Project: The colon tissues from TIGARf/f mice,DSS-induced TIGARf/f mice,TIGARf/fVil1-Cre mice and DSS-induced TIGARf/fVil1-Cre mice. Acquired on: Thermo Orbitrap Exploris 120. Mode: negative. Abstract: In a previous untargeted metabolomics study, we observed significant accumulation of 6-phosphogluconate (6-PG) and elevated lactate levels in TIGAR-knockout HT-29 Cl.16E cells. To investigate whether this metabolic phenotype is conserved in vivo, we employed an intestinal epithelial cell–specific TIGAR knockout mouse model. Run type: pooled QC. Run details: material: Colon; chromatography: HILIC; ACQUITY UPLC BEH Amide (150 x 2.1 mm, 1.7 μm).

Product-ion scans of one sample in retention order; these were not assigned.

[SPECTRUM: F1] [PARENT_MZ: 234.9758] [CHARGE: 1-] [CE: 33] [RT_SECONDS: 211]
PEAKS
[59.0138] 1.000
[87.9827] 0.030
[131.9725] 0.051
[175.9624] 0.047
[190.9858] 0.045
[202.0788] 0.135
[203.0865] 0.077
[234.9758] 0.298

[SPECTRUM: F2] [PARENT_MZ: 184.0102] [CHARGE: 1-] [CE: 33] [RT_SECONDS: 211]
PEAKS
[61.9886] 0.112
[70.4089] 0.090
[108.3360] 0.076
[125.2976] 0.087
[151.5921] 0.087
[184.0104] 1.000

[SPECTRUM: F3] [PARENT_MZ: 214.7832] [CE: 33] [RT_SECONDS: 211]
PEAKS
[59.0140] 0.045
[61.9376] 0.028
[61.9884] 0.132
[78.9189] 0.496
[80.9168] 0.349
[168.9109] 0.043
[201.0707] 0.040
[202.0788] 1.000
[203.0870] 0.488
[214.7833] 0.869

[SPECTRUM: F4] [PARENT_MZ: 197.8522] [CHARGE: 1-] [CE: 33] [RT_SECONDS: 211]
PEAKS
[61.9884] 1.000
[197.8522] 0.327

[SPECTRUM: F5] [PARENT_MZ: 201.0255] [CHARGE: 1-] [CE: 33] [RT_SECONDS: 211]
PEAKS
[59.0138] 1.000
[61.9883] 0.194
[157.0355] 0.050
[159.0147] 0.034
[201.0255] 0.624

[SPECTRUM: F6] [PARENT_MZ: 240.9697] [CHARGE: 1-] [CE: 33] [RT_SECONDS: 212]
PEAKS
[59.0138] 1.000
[61.9883] 0.138
[196.9797] 0.062
[197.1549] 0.030
[201.0711] 0.021
[202.0788] 0.360
[203.0864] 0.172
[240.9695] 0.272

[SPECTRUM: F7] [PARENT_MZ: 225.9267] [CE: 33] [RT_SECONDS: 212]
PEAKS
[59.0138] 0.172
[61.9884] 1.000
[110.0611] 0.029
[124.0412] 0.021
[125.9003] 0.081
[136.0404] 0.020
[140.9863] 0.049
[166.0507] 0.047
[181.9614] 0.059
[201.0702] 0.023
[202.0788] 0.562
[203.0865] 0.282
[225.9265] 0.649

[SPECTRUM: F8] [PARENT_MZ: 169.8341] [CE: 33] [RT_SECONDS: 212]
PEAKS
[121.8430] 0.022
[132.8680] 0.301
[134.8655] 1.000
[169.8341] 0.729

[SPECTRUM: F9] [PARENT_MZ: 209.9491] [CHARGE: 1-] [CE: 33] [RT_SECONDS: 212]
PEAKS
[61.9883] 1.000
[202.0788] 0.129
[203.0866] 0.070
[209.9490] 0.941

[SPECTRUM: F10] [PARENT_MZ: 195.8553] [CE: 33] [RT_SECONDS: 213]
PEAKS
[61.9883] 1.000
[195.8552] 0.332

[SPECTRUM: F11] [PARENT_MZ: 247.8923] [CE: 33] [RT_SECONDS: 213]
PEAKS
[50.9310] 0.024
[61.9884] 1.000
[63.9927] 0.029
[76.9342] 0.025
[201.0723] 0.033
[201.8992] 0.201
[202.0788] 0.835
[203.0866] 0.459
[247.8929] 0.631

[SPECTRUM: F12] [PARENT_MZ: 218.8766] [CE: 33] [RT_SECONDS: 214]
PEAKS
[59.0138] 0.325
[61.0180] 0.036
[61.9884] 1.000
[78.9188] 0.054
[80.9168] 0.193
[85.0044] 0.083
[115.9551] 0.102
[126.8911] 0.035
[159.9453] 0.135
[172.8836] 0.477
[174.9318] 0.041
[174.9694] 0.112
[201.0717] 0.030
[202.0788] 0.540
[203.0864] 0.253
[218.8766] 0.698

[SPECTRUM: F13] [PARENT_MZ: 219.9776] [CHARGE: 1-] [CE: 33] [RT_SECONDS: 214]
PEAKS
[59.0140] 0.050
[61.9884] 1.000
[80.9167] 0.024
[116.9533] 0.035
[127.8895] 0.065
[160.9436] 0.028
[173.8824] 0.210
[202.0788] 0.403
[203.0869] 0.215
[219.9785] 0.203

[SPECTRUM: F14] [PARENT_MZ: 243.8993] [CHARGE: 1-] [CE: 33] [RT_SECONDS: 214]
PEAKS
[61.9883] 1.000
[197.9063] 0.233
[202.0788] 0.081
[203.0865] 0.041
[243.8992] 0.699

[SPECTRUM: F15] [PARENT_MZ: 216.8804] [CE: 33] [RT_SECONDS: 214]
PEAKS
[59.0138] 1.000
[61.9883] 0.172
[78.9189] 0.023
[80.9168] 0.032
[132.9823] 0.023
[170.8875] 0.075
[174.9924] 0.304
[202.0788] 0.093
[203.0864] 0.046
[216.8805] 0.103

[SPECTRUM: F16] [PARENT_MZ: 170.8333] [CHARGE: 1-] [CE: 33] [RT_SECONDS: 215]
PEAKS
[61.9884] 0.005
[170.8333] 1.000

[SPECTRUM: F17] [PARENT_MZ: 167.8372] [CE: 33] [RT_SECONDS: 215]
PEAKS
[96.9603] 0.039
[132.8678] 1.000
[167.8361] 0.650

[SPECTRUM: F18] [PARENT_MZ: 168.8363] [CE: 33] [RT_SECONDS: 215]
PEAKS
[168.7984] 0.009
[168.8362] 1.000
[168.8944] 0.005
[168.9894] 0.015

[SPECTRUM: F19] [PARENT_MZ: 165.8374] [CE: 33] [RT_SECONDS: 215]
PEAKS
[66.0100] 0.049
[165.8375] 1.000

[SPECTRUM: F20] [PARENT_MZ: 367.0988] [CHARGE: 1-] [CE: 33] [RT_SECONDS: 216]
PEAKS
[61.9883] 1.000
[202.0788] 0.045
[367.0984] 0.055

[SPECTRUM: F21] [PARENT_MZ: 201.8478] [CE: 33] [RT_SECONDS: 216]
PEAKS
[59.0138] 0.260
[60.0172] 0.032
[61.9883] 1.000
[142.9300] 0.024
[201.8476] 0.289

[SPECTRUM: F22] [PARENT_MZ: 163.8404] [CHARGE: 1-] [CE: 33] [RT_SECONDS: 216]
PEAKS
[59.0314] 0.059
[66.0099] 0.077
[102.9419] 0.063
[149.1397] 0.055
[163.8402] 1.000

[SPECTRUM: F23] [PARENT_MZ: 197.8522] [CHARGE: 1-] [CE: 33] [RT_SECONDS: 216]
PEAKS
[61.9884] 1.000
[197.8522] 0.317

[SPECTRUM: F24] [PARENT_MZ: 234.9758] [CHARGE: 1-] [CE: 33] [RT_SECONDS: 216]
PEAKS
[59.0138] 1.000
[87.9826] 0.025
[131.9728] 0.048
[175.9628] 0.050
[190.9857] 0.050
[202.0788] 0.208
[203.0863] 0.115
[234.9758] 0.306

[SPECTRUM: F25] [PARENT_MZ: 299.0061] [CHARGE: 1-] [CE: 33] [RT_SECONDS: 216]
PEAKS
[59.0139] 0.433
[84.0771] 0.025
[174.9931] 0.138
[202.0554] 0.024
[202.0788] 0.830
[203.0865] 0.429
[216.9764] 0.043
[217.0032] 1.000
[226.9407] 0.022
[299.0056] 0.027

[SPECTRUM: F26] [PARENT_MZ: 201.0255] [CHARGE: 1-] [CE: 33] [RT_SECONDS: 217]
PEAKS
[59.0138] 1.000
[61.9883] 0.080
[157.0359] 0.049
[159.0144] 0.027
[201.0255] 0.579

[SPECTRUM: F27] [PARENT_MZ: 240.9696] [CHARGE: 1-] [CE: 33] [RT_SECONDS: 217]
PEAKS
[59.0138] 1.000
[61.9884] 0.110
[196.9802] 0.065
[197.1547] 0.040
[201.0713] 0.027
[202.0788] 0.458
[203.0863] 0.227
[240.9695] 0.292

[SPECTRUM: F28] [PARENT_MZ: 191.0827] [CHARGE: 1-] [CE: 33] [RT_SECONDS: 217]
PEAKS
[61.9883] 0.117
[75.0027] 0.049
[88.9392] 0.054
[144.8663] 0.592
[145.8653] 0.081
[147.0325] 0.651
[191.0828] 1.000

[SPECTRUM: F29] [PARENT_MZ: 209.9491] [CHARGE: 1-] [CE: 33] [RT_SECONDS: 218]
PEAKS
[61.9884] 1.000
[84.9907] 0.029
[124.9717] 0.035
[202.0788] 0.357
[203.0867] 0.171
[209.9493] 0.933

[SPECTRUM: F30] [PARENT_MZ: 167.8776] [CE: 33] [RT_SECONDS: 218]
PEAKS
[53.8774] 0.021
[93.3348] 0.026
[132.8678] 1.000
[167.8771] 0.353

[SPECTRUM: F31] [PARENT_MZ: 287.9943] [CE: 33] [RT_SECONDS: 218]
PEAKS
[59.0138] 1.000
[61.9792] 0.038
[202.0788] 0.912
[203.0866] 0.487
[227.9732] 0.087
[265.7751] 0.042
[287.9940] 0.318

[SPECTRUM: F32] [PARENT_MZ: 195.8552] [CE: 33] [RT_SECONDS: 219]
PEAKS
[61.9883] 1.000
[195.8553] 0.318

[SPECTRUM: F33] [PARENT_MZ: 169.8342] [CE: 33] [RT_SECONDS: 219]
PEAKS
[85.0043] 0.037
[132.8678] 0.275
[134.8654] 1.000
[169.8340] 0.657

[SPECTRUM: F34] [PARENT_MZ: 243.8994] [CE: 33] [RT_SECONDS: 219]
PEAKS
[59.0138] 0.021
[61.9884] 1.000
[197.9065] 0.228
[202.0788] 0.059
[203.0864] 0.027
[243.8993] 0.710

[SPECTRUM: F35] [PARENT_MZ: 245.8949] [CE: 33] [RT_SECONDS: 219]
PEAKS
[61.9883] 1.000
[199.9017] 0.220
[202.0788] 0.121
[203.0866] 0.061
[245.8948] 0.720

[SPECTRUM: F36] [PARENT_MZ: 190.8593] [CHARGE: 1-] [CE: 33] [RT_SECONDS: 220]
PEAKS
[61.9882] 0.077
[144.8663] 1.000
[190.8590] 0.258

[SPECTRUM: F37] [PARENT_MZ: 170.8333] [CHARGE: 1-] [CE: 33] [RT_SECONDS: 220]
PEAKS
[170.7953] 0.008
[170.8332] 1.000
[171.0557] 0.012

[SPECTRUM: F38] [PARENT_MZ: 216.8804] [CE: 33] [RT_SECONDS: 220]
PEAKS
[59.0139] 1.000
[61.9884] 0.135
[78.9190] 0.021
[80.9169] 0.034
[132.9820] 0.021
[170.8875] 0.066
[174.9925] 0.315
[202.0788] 0.093
[203.0864] 0.046
[216.8807] 0.083

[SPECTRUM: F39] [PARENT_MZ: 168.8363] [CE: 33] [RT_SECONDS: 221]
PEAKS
[168.7983] 0.009
[168.8362] 1.000
[168.8740] 0.006
[168.8953] 0.007
[168.9892] 0.012

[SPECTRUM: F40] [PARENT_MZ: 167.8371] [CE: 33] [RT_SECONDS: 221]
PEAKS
[132.8679] 1.000
[167.8363] 0.611

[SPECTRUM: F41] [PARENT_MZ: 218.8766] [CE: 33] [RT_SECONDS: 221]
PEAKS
[59.0138] 0.354
[61.0181] 0.052
[61.9883] 1.000
[78.9190] 0.085
[80.9167] 0.241
[85.0044] 0.083
[115.9550] 0.094
[126.8912] 0.042
[159.9448] 0.113
[172.8834] 0.464
[174.9687] 0.136
[202.0788] 0.712
[203.0862] 0.344
[218.8764] 0.548

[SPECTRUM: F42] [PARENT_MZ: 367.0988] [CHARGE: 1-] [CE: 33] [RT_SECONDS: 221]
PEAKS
[61.9884] 1.000
[202.0788] 0.132
[203.0863] 0.068
[367.0989] 0.055

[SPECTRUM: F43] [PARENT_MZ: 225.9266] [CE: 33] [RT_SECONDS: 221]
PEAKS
[59.0139] 0.094
[61.9883] 1.000
[125.8996] 0.058
[127.8974] 0.024
[161.8924] 0.022
[181.9620] 0.042
[201.0701] 0.031
[202.0788] 0.740
[203.0868] 0.403
[225.9266] 0.687

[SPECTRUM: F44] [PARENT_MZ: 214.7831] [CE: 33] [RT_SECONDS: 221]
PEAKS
[59.0139] 0.034
[61.9886] 0.069
[71.0350] 0.024
[78.9189] 0.494
[80.9169] 0.431
[201.0699] 0.035
[202.0788] 0.979
[203.0862] 0.528
[214.7832] 1.000

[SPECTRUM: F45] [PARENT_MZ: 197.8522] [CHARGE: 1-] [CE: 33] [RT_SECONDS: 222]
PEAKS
[61.9884] 1.000
[197.8522] 0.331

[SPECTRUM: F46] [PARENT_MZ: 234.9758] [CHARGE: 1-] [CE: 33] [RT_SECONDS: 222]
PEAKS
[59.0138] 1.000
[87.9828] 0.036
[131.9728] 0.044
[175.9625] 0.048
[190.9867] 0.038
[202.0788] 0.236
[203.0869] 0.123
[234.9759] 0.285

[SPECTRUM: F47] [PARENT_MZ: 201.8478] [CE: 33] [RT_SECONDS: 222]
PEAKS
[59.0139] 0.207
[60.0172] 0.026
[61.9884] 1.000
[201.8477] 0.318

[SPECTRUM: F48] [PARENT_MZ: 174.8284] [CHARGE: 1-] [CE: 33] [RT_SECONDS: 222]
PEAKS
[59.0138] 0.020
[132.9820] 0.009
[174.8283] 1.000

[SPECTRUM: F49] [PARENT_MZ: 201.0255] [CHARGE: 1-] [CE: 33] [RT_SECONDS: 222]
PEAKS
[59.0138] 1.000
[61.9883] 0.158
[157.0358] 0.044
[159.0145] 0.035
[201.0254] 0.585

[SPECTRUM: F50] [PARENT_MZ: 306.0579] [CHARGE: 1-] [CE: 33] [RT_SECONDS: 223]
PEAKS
[61.9884] 1.000
[202.0788] 0.222
[203.0867] 0.120

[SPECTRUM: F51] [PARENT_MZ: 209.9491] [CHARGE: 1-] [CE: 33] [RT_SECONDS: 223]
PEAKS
[61.9883] 1.000
[84.9906] 0.059
[202.0788] 0.341
[203.0865] 0.157
[209.9490] 0.831

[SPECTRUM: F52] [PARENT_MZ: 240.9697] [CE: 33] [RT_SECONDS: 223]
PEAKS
[59.0138] 1.000
[61.9883] 0.091
[196.9800] 0.054
[197.1545] 0.037
[202.0788] 0.518
[203.0867] 0.250
[240.9695] 0.292

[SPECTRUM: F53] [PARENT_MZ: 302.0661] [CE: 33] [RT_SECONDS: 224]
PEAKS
[61.9885] 0.128
[134.0471] 0.062
[201.0709] 0.073
[202.0788] 1.000
[203.0868] 0.545
[219.9774] 0.089
[302.0658] 0.308

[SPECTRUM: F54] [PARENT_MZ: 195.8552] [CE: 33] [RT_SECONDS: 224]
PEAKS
[61.9884] 1.000
[195.8554] 0.318

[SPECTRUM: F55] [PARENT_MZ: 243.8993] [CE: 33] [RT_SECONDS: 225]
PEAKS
[59.0139] 0.062
[61.9884] 1.000
[110.0250] 0.022
[111.0284] 0.027
[197.9065] 0.217
[201.0607] 0.029
[202.0788] 0.303
[203.0863] 0.153
[243.8994] 0.656

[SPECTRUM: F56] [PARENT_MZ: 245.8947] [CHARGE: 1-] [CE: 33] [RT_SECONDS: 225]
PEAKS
[59.0140] 0.026
[61.9883] 1.000
[121.8990] 0.020
[121.9198] 0.020
[199.9015] 0.233
[201.0710] 0.042
[202.0788] 0.711
[203.0866] 0.396
[245.8948] 0.666

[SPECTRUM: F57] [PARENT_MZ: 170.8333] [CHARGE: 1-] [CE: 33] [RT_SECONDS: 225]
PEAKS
[144.0461] 0.005
[170.8332] 1.000

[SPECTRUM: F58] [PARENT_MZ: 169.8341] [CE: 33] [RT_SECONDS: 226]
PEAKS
[85.0043] 0.023
[132.8681] 0.351
[134.8655] 1.000
[169.8343] 0.644

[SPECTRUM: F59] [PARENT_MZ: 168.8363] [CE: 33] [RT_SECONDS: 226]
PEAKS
[168.8361] 1.000
[168.9889] 0.028
[169.1231] 0.006

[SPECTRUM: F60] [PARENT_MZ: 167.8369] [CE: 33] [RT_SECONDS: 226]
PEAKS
[50.9751] 0.025
[132.8679] 1.000
[167.8368] 0.523
